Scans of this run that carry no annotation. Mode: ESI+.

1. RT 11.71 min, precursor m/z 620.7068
107.0917|5
205.0889|6
208.9693|5
282.2803|9
282.3054|6
289.9460|5
300.3281|28
309.1476|4
309.9100|4
312.3582|5
331.9571|6
354.9505|6
366.3191|4
393.9619|11
413.9825|6
415.9742|8
416.9823|6
455.9875|13
475.9924|13
477.9830|14
540.0181|41
541.0038|7
558.0144|19
592.6248|5
604.5778|4
618.6165|4
618.6985|11
620.7067|100

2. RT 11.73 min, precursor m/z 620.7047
165.0500|5
174.1075|5
225.2226|5
269.9421|8
282.3120|10
289.9421|5
290.9285|6
300.3239|12
301.3329|7
312.3805|5
324.3233|5
331.9428|8
336.9452|10
340.3869|9
374.3646|6
393.9599|15
413.9696|8
415.9756|5
455.9842|13
475.9836|9
476.9886|5
477.9835|22
478.9809|7
539.9993|35
558.0052|15
604.6406|8
618.6764|13
620.7047|100

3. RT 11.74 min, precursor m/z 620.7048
252.2820|4
256.2564|5
282.2791|11
282.3315|4
285.9481|5
287.9403|7
289.9380|6
290.9265|6
292.9114|4
296.3257|4
300.2722|4
300.3258|19
327.3263|5
351.9653|4
373.9596|5
393.9633|8
395.9673|4
457.9778|6
476.0100|8
477.9924|9
539.9996|34
558.0114|11
577.5907|4
602.6151|8
604.6360|9
618.5816|5
618.6904|10
620.7041|100

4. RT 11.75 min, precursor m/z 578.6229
155.1444|3
163.0827|5
197.1883|3
217.1230|4
254.2813|7
268.2756|5
269.2689|4
273.3064|3
282.3146|6
284.3275|10
285.1526|4
285.3337|5
295.3009|4
296.3285|14
300.3243|17
312.3862|4
319.1623|4
324.3311|4
324.3630|6
326.3740|9
340.3825|4
356.3796|7
426.4694|5
536.6024|5
562.6257|10
576.5775|4
576.6390|10
578.6189|100

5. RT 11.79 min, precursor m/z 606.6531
133.9787|3
214.0578|2
267.2695|9
268.2574|2
282.2751|2
284.2844|2
296.3315|10
297.3324|4
300.3207|4
323.3354|5
324.3318|4
326.3702|3
328.3577|3
340.3890|2
341.3933|2
351.1768|2
352.3914|16
353.4007|2
354.3691|2
356.3955|6
366.3993|3
590.6311|3
590.6605|3
591.6494|2
604.5795|2
604.6465|4
606.6552|100

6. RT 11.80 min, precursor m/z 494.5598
133.9781|4
165.1670|5
177.2059|4
183.1699|4
240.2726|11
243.2866|5
256.3037|8
257.1531|4
267.2775|8
270.3156|8
284.3368|7
300.3250|21
301.3269|6
302.3299|4
318.7933|4
324.3264|6
324.3554|7
345.1710|4
353.4072|4
354.3753|4
354.8062|6
455.3296|4
494.5644|100

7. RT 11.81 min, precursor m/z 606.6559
97.1066|2
133.1093|3
142.1279|2
221.1132|3
267.2649|6
268.2697|3
282.3161|3
284.3287|6
295.1890|2
296.3328|16
297.3327|4
298.3116|3
298.3423|5
312.3647|2
323.3321|5
328.3571|8
352.3918|11
353.4009|3
354.3643|3
355.2572|2
436.4877|2
448.4926|2
548.5306|2
590.6513|5
603.4059|2
604.6467|3
604.7114|3
606.6542|100

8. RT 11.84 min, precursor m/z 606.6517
109.1113|2
196.1058|2
267.2354|2
267.2670|6
268.2760|3
270.3262|2
282.3165|2
284.2841|3
284.3336|4
296.3299|11
297.3322|2
300.3228|2
323.3312|4
324.3391|4
327.3782|2
328.3542|2
352.3382|2
352.3923|12
353.4059|2
528.4002|2
588.6376|2
590.6545|3
603.4424|2
604.6213|4
606.6537|100

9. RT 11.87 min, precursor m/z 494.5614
152.0784|4
185.1348|3
193.0889|3
240.2616|4
268.2979|11
269.2975|3
270.3192|5
272.2800|3
295.1458|4
296.3353|7
300.3268|9
301.3462|3
324.3230|12
338.3506|5
338.3791|7
339.1761|5
352.3587|5
353.3574|3
401.3901|4
408.4625|4
479.5294|3
492.5516|7
494.5636|100

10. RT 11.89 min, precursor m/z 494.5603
110.1091|3
121.1039|3
140.1450|4
141.1435|3
169.1579|3
186.2231|4
211.2076|5
240.2695|4
242.2805|4
243.2879|4
270.2832|4
282.3122|4
284.3326|4
285.3303|3
300.3332|5
309.1238|3
322.3695|3
324.3198|10
328.3239|3
328.3462|3
334.8000|3
336.7707|4
338.3701|5
342.3392|5
352.8137|3
478.5269|4
492.5489|6
494.5626|100

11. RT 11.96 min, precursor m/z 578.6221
102.1352|5
123.1172|6
239.2305|7
254.2822|6
268.2953|11
270.3181|6
272.2824|7
282.3087|6
284.2946|5
284.3297|4
295.1110|6
295.2981|14
296.2986|6
296.3327|7
299.3077|5
300.3222|27
309.3360|5
324.3636|10
326.3428|5
326.3729|8
328.3561|4
338.3752|4
342.3377|5
352.3953|9
562.6203|10
576.3968|5
576.6411|20
578.6240|100

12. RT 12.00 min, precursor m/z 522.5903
95.0918|3
212.2291|2
224.0616|3
236.1329|3
239.2384|3
240.2358|3
241.0590|3
267.2626|3
268.3020|12
270.2845|3
270.3194|9
271.3142|3
272.2919|4
282.3062|3
285.3345|2
296.3299|14
298.3077|3
328.3573|8
329.3621|5
354.3694|5
356.3877|8
506.5597|11
507.5301|3
520.4885|3
520.5826|6
522.5920|100

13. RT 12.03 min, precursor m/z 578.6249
171.1558|2
205.2010|2
254.2846|3
267.2650|4
268.2990|6
270.3079|4
284.3343|5
295.3006|6
296.3331|7
300.3232|10
301.3316|4
323.1837|2
324.3562|3
325.3598|4
327.3844|4
331.1888|3
340.3957|2
352.3115|3
352.3896|5
353.1927|2
407.0117|2
492.5453|2
560.5709|3
562.6177|6
576.6155|5
576.6523|7
578.6247|100

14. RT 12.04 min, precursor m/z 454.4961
200.2395|3
282.3140|7
284.3275|3
300.3253|100
301.3271|17
302.3359|2
339.3811|3
452.5156|64

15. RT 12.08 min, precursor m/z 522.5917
98.1133|2
124.1241|2
144.1508|2
212.2397|2
217.1484|2
239.2371|5
256.3044|3
267.2741|2
268.2687|2
268.3020|11
269.3342|2
270.3164|4
271.3174|4
272.2968|2
282.3156|4
284.3245|3
296.3294|15
297.3322|5
323.3266|2
328.3573|8
349.1951|2
356.3896|8
421.4054|2
506.5516|5
507.5793|3
520.4417|2
520.5764|10
522.5906|100

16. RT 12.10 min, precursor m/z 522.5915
102.1328|2
109.1077|3
128.1550|2
204.1040|2
239.2346|8
252.0499|2
253.1000|2
256.2993|6
265.1325|2
267.2726|4
268.2601|2
268.3003|7
270.3105|8
282.3149|5
284.3290|4
286.2407|2
296.3308|10
297.3332|6
299.3303|2
301.0937|2
328.3582|4
356.3895|5
436.1913|2
506.5495|2
506.5944|2
520.5362|2
520.5842|6
522.5937|100

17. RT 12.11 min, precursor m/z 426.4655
128.1473|3
156.1831|3
170.2016|2
172.2078|2
184.2094|2
198.2103|2
200.2396|3
212.2370|8
240.2715|5
254.2837|6
256.3000|2
272.2947|44
273.2974|7
282.3184|3
300.3230|15
301.3269|4
310.3420|4
324.3632|6
328.3610|3
338.3773|100
339.3820|21
340.3878|10
341.3943|5
356.3873|64
357.3915|12
382.4362|3
424.4865|81
426.4646|21

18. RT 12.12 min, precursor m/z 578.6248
141.0598|3
149.1370|5
239.2378|4
254.2869|3
267.2666|7
268.3019|7
270.3160|9
282.3127|9
284.2968|7
295.3003|3
296.2979|4
296.3290|15
300.3221|16
311.3155|4
312.3731|4
323.3239|3
324.3599|21
326.3791|7
329.3587|4
338.3785|5
340.3987|3
343.3530|3
352.3906|6
356.4030|5
558.2857|3
562.6324|7
576.6380|11
578.6245|100

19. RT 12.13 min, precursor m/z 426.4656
184.2049|3
198.2281|3
240.2674|2
254.2792|2
272.2924|32
273.2948|5
282.3145|6
284.3211|3
296.3394|2
300.3276|10
301.3292|3
302.3396|3
312.3584|2
324.3619|4
328.3615|3
338.3771|71
339.3781|17
340.3925|10
356.3890|59
357.3896|14
358.3956|2
424.4228|2
424.4876|100
426.4713|19

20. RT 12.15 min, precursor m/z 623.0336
247.9341|7
287.9477|5
300.2924|5
309.9552|6
331.9526|11
349.9654|8
351.9604|9
352.9533|6
353.9579|5
354.9351|5
391.9682|6
393.9709|38
395.9648|6
411.9879|5
413.9768|21
415.9737|18
416.9630|5
455.9860|30
457.9862|7
475.9925|18
477.9893|34
478.9849|8
540.0032|100
541.0092|8
558.0175|38
620.6365|7
620.7032|35
623.0322|85

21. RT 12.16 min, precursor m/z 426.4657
100.1186|2
170.1945|4
172.2132|5
184.2058|3
198.2203|2
200.2357|4
212.2368|3
228.2681|2
272.2689|4
272.2961|18
273.2955|4
284.3335|5
285.3332|2
296.3261|3
301.3377|3
310.3398|3
324.3466|3
338.3763|55
339.3801|13
340.3869|5
356.3886|36
357.3924|7
408.4576|2
424.4873|100
426.4680|8

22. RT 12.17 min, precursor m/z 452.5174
132.1467|1
200.2391|5
216.9193|1
221.9174|1
222.0347|1
226.8883|1
228.2817|1
250.8801|1
254.2817|1
257.2899|1
282.3196|2
284.3215|2
296.3359|1
300.3248|30
301.3286|4
324.3701|1
328.3491|1
336.8098|1
338.3698|1
339.3900|1
340.3967|2
362.0556|1
366.4066|1
404.2915|1
449.4834|1
450.2527|1
450.5154|2
452.5171|100

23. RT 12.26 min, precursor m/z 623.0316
125.9955|5
216.9229|9
226.9495|8
248.9198|4
289.9436|11
309.9489|4
311.9486|5
329.9556|7
331.9559|8
351.9572|12
352.9473|6
353.9485|6
393.9648|12
395.9744|7
413.9759|13
415.9696|20
435.9695|4
455.9851|24
457.9840|6
475.9934|23
477.9887|53
478.9660|4
540.0071|93
541.0031|16
558.0164|38
620.7119|6
623.0334|100

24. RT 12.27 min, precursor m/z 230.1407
105.0361|2
107.0650|18
123.0980|4
123.9987|2
124.0917|31
125.0972|3
131.0641|2
145.0785|3
148.0897|41
149.0841|30
150.0882|3
157.0712|2
160.0895|2
162.1115|2
165.0169|2
165.1239|2
172.0890|7
173.0872|2
173.1098|2
174.0659|2
185.0880|2
186.1061|3
189.1163|23
190.0970|3
190.1139|5
212.2401|2
228.1185|3
230.1405|100

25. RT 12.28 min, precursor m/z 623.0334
204.9734|4
216.9238|13
226.9501|8
245.9362|5
287.9501|6
289.9432|7
290.9264|7
291.9383|6
329.9569|9
331.9501|15
349.9687|7
351.9584|11
353.9557|7
354.9403|5
393.9727|24
394.9811|5
395.9638|4
413.9759|13
415.9709|15
416.9568|4
455.9872|22
457.9782|9
475.9934|26
477.9899|41
540.0065|100
541.0083|12
558.0184|27
623.0314|75

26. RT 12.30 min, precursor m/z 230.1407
96.0744|2
107.0665|27
118.9673|2
119.9803|3
124.0903|52
125.0948|7
132.0671|2
148.0892|27
149.0851|27
150.0735|3
151.0462|2
172.0857|11
173.0986|3
188.1113|2
189.1141|15
190.1108|4
212.0947|2
212.2091|2
230.1414|100

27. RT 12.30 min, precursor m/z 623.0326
125.9956|5
204.9748|6
216.9232|6
226.9532|10
267.9451|6
269.9369|6
287.9480|6
289.9436|9
290.9264|6
291.9393|9
292.9371|5
331.9584|9
333.9532|7
351.9586|11
353.9548|5
371.9675|4
393.9704|25
395.9670|8
413.9749|16
415.9739|16
455.9878|18
457.9866|12
475.9922|24
477.9901|44
540.0057|100
541.0112|13
558.0172|32
623.0327|92

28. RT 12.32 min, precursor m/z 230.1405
107.0665|13
108.0511|1
117.0602|1
124.0905|29
125.0693|1
125.0942|8
140.0582|1
147.0905|3
148.0905|18
149.0865|12
150.0858|2
171.0862|1
172.0898|3
173.0994|2
174.9863|2
189.1195|9
190.1166|2
191.0906|1
230.1404|100

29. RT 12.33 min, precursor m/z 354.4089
116.9907|5
117.0757|3
148.0904|17
149.0939|4
171.9725|3
218.1079|4
230.1415|86
231.1204|4
231.1459|9
254.1250|4
272.8601|4
288.0707|4
294.1666|3
301.2511|4
310.3385|4
314.1433|4
354.4080|100

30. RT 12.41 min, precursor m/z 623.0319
269.9372|5
274.9321|4
287.9495|5
289.9427|6
290.9283|5
291.9383|4
311.9463|4
329.9555|4
331.9543|11
333.9521|4
351.9585|10
352.9471|4
353.9534|6
373.9633|5
393.9710|25
395.9678|4
413.9743|14
415.9733|18
416.9641|3
455.9860|21
457.9789|6
475.9926|26
477.9883|39
540.0062|96
541.0074|8
558.0167|28
559.0246|4
623.0327|100

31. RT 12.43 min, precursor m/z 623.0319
245.9381|5
269.9365|4
287.9478|5
289.9454|7
291.9442|4
311.9468|5
329.9608|4
331.9530|13
333.9470|4
349.9667|5
351.9594|9
352.9436|4
353.9550|5
373.9674|5
393.9702|24
395.9670|5
413.9761|16
415.9720|19
455.9856|24
457.9850|7
475.9919|24
477.9883|41
478.9886|5
540.0064|100
541.0112|11
558.0163|36
559.0162|4
623.0322|100

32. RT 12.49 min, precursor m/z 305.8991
117.0728|5
143.1016|5
143.8633|4
156.8679|5
172.8673|23
178.9809|6
180.8886|5
183.9054|5
188.8723|4
190.8728|14
196.9114|6
202.8740|8
208.8880|8
215.9072|10
216.9087|4
225.8961|6
226.8954|100
228.8889|6
239.9269|6
247.1015|6
253.8939|6
254.8904|13
258.9189|6
259.8875|5
276.9153|5
278.9238|5
280.9035|4
282.8738|5

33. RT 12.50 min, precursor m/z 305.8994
154.9744|7
170.8687|11
172.8660|8
173.8712|12
179.0705|6
190.8787|17
198.8989|12
202.8733|9
203.8768|7
208.8843|18
213.8905|7
215.8993|15
218.8716|8
219.8708|8
224.9043|8
225.8817|11
226.8952|100
227.9070|6
235.8928|7
238.9216|15
246.8654|13
248.8852|7
252.8918|11
253.8767|13
253.9013|12
254.8875|22
264.8914|8
282.8847|21

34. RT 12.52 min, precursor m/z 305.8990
151.9549|5
172.8634|7
172.8883|6
190.8737|8
194.8698|6
202.8751|9
204.8826|6
207.9093|6
208.8863|8
211.9345|5
214.8968|5
215.9028|10
218.8713|5
222.8822|5
224.9015|5
225.8945|8
226.8939|100
227.9094|7
231.8992|5
239.9310|6
253.8994|8
254.8850|13
257.8897|5
264.8997|6
268.0435|8
282.8801|23
283.8892|6
298.9081|9

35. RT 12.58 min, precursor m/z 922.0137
129.1105|5
160.9547|5
192.0073|5
224.0574|5
230.8985|5
232.9180|5
266.9130|8
275.9371|6
282.8822|10
294.9233|7
330.2026|5
401.8009|5
459.1307|5
483.8225|5
602.0117|7
622.0220|19
623.0350|6
665.9180|5
673.5817|5
705.9857|10
719.0765|7
721.9534|6
739.9805|5
786.1770|6
798.8957|5
813.7256|4
825.0112|6
922.0163|100

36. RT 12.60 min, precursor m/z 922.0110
107.0877|6
186.9561|5
201.9758|7
212.9265|5
259.9012|6
264.9064|5
266.9083|5
354.9122|5
579.5995|5
591.7987|6
622.0345|22
623.0270|11
695.3643|5
705.9771|12
725.7357|4
781.8036|5
809.4164|7
809.8398|5
813.2346|5
813.9341|4
816.7369|5
922.0050|100

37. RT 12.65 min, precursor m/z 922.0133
163.0066|5
206.9905|5
231.8883|6
265.9043|7
506.8089|5
567.3762|8
622.0235|26
623.0424|7
686.6552|8
698.1951|8
731.9387|6
739.9882|6
757.4447|5
827.2346|6
858.6794|7
911.8544|5
922.0200|100

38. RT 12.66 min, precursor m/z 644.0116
174.9017|5
186.9856|5
200.0002|5
201.0237|5
236.9129|5
250.9482|7
313.8448|5
331.9511|6
335.8793|6
344.8676|6
367.7575|5
370.2463|5
377.2777|5
413.9783|4
450.2588|6
476.4566|5
501.9885|5
503.9950|6
504.6776|6
506.7623|5
517.9991|6
540.0037|8
602.0255|35
602.9927|5
603.0410|5
622.0312|13
639.9424|7
644.0139|100

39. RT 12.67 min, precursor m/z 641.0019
202.1065|14
224.9467|13
250.9415|10
267.9212|12
361.0220|11
441.7711|14
456.8601|10
458.1485|14
478.7410|10
481.2555|10
485.8236|12
494.4506|11
517.9938|18
537.9826|13
540.0193|17
548.6750|12
549.4996|16
572.6902|10
582.0176|15
600.5258|10
602.0249|100
603.0309|32
605.5342|10
622.0385|29
623.0161|12
640.9998|24

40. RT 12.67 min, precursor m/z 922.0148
178.9786|5
228.9340|6
250.9442|7
266.9097|7
273.9554|4
280.8893|5
380.9009|4
488.1764|5
535.6965|5
562.1437|4
622.0300|40
667.4809|5
677.9722|6
705.9869|14
710.3231|5
738.6408|5
764.3389|7
789.9920|6
795.2618|4
796.3539|5
805.5505|4
843.9753|5
922.0054|100

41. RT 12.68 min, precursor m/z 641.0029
125.9938|8
166.9546|7
168.9521|9
213.0288|7
242.9496|10
284.9186|7
286.8503|8
298.9438|9
310.9968|8
328.0005|8
397.1918|8
406.8988|8
426.8489|8
468.9334|7
473.7826|9
492.8216|7
520.3311|7
538.0165|11
540.0052|15
540.9861|7
548.4073|11
550.1971|7
553.4269|9
602.0217|100
603.0502|13
622.0304|22
637.9854|16
641.0029|17

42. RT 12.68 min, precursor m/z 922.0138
158.9920|6
193.0511|4
293.9259|6
374.0718|5
472.2181|4
492.8325|4
522.8744|4
539.9901|6
546.2190|5
618.1443|4
622.0243|19
623.0394|6
653.3019|4
682.7795|6
705.9077|6
705.9690|10
707.9907|4
710.9939|4
723.9788|7
729.9901|5
747.7613|4
804.1708|4
834.8808|4
922.0148|100

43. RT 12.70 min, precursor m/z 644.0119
174.9031|6
224.9499|6
228.8985|6
250.9431|18
269.9213|5
289.9439|6
309.9551|7
316.9859|7
335.1695|7
345.1412|6
351.9540|5
438.7977|7
455.9936|13
467.1395|7
490.2170|6
514.8640|6
518.0043|11
536.8021|6
539.9970|7
542.1467|6
582.0217|14
602.0229|92
603.0364|8
622.0201|6
637.9821|7
639.9733|10
641.0145|7
644.0129|100

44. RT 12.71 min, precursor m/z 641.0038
218.8838|7
220.9388|7
230.8883|8
242.9461|8
250.9283|8
308.9275|7
337.2006|8
338.8392|7
417.1104|7
429.1637|7
445.7110|8
456.0110|7
488.2102|10
489.8131|7
490.2749|9
502.7017|8
503.7380|7
521.7737|9
528.7773|7
532.2241|8
543.3265|9
562.0253|7
582.0195|8
584.7521|6
602.0266|100
603.0262|10
622.0226|20
641.0010|27

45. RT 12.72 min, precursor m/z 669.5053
163.0067|4
202.1299|4
235.9600|3
357.8733|3
457.9586|3
476.0264|4
483.1955|3
487.0329|4
499.0305|3
505.3961|5
517.9884|3
535.7422|3
540.0029|6
562.0045|5
574.7361|3
574.8336|4
582.0113|5
584.7880|3
601.9091|3
602.0238|22
603.0229|6
604.0046|4
615.4096|4
622.0258|100
623.0321|17
641.0406|3

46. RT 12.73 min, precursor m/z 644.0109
232.9259|12
248.8990|9
249.9482|6
250.9343|18
251.0015|6
268.9931|6
284.9173|6
330.9460|6
338.8340|9
387.3409|7
413.8932|8
455.9809|15
463.3115|7
481.7768|7
518.0016|16
538.0187|7
539.9996|12
582.0185|8
589.7454|7
602.0276|85
603.0354|9
618.9820|6
619.9532|11
622.0413|12
623.1295|7
639.9796|9
640.9852|9
644.0109|100

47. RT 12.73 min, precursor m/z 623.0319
287.9481|5
289.9445|6
329.9603|4
331.9536|12
351.9606|8
353.9556|4
393.9704|19
413.9763|15
415.9728|12
455.9859|18
457.9820|7
475.9931|22
477.9892|34
478.9872|4
540.0056|95
541.0090|11
558.0162|34
623.0322|100

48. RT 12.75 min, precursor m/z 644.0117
148.0442|7
212.9111|6
215.9081|7
224.1042|6
245.9952|6
248.9825|6
250.9403|6
266.9084|6
331.9459|7
359.2409|6
406.7868|6
414.8318|6
426.7157|8
430.2056|6
431.9112|6
436.0427|6
507.4641|6
509.1013|6
518.0229|6
521.9993|8
538.0042|6
546.7374|7
602.0175|45
603.0294|18
604.0320|6
622.0354|19
640.9912|7
644.0137|100

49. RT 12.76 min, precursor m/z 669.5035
205.0300|4
208.9266|4
304.8237|4
375.0185|7
402.8971|5
410.8680|4
476.2326|4
500.0007|4
508.7729|4
520.0059|5
521.9968|4
539.9982|10
582.0171|6
582.6719|5
602.0247|37
603.0189|6
621.9305|5
622.0307|100
623.0394|27
624.0417|8
638.9527|4
641.0026|13
642.0116|4
645.6707|4
648.9969|5
650.9860|6
658.9790|5
660.9795|4

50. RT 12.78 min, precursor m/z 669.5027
250.9368|6
264.0883|5
331.9430|6
368.9395|7
380.8789|5
461.8199|5
477.9903|6
490.8611|5
516.0383|5
520.0065|5
520.5146|6
528.2115|5
539.9981|24
541.0203|5
558.0306|7
568.1036|5
568.7265|6
576.7066|6
583.2765|5
595.2125|6
602.0226|45
603.0140|12
622.0319|100
623.0258|34
624.0440|11
639.4998|6
641.0219|7
643.3237|6

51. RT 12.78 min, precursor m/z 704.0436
214.9210|6
222.9436|5
226.8938|4
272.9082|4
288.9362|4
328.9130|4
354.0166|4
361.7926|4
477.9903|4
489.8244|4
519.7585|4
539.9996|7
540.0347|5
543.6871|4
548.7688|4
587.7244|4
602.0062|10
602.0562|17
622.0266|14
644.0112|100
645.0305|13
657.9700|4
669.6776|5
680.0051|5
685.9748|10

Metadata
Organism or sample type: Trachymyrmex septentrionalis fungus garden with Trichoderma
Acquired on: impact
Study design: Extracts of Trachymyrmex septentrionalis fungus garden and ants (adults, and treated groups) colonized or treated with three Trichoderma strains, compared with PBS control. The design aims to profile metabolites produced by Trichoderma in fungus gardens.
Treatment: Trichoderma sp. JKS1884
Material: fungus garden
Extract: dichloromethane-methanol 2:1
Dataset: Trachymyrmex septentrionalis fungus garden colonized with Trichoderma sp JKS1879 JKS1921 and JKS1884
